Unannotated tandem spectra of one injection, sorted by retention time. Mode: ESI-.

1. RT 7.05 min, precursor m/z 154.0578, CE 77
85.8916 11
58.9910 10
47.9995 100
43.9920 10

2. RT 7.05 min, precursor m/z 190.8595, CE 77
144.8664 100
131.5223 16
61.9882 19
45.5507 18

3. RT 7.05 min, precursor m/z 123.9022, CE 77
123.9023 100
115.5932 6
103.8374 7
59.5663 7
40.7227 6

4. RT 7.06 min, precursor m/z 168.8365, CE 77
168.8366 100
157.8385 1
145.0565 1
123.8799 1
86.0415 1

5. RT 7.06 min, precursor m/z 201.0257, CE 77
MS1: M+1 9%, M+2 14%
201.0253 6
157.0360 7
61.9886 3
59.0139 100

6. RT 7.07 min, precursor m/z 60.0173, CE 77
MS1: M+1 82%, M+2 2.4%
60.0173 100

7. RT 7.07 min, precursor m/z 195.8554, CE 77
70.1794 2
61.9885 100
45.9936 5

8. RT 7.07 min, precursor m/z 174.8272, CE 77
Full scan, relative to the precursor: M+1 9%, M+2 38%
174.8286 100
112.5478 2
81.7060 2
74.2062 2
40.7881 2

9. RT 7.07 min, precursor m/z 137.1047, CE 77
137.1047 100
70.9292 6
55.0724 7

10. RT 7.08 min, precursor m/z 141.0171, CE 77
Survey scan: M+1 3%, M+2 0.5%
59.0140 100

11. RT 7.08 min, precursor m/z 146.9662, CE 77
61.9885 100
45.9935 4

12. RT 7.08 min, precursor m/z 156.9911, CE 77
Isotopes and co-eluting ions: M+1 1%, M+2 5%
112.9229 5
94.0662 4
59.0140 100
42.0349 4

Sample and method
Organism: Escherichia coli
Instrument: Thermo Orbitrap Exploris 240
Run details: time: 2 h; dose: 4x MIC; material: bacterial cell pellet; strain: clinical isolate
Data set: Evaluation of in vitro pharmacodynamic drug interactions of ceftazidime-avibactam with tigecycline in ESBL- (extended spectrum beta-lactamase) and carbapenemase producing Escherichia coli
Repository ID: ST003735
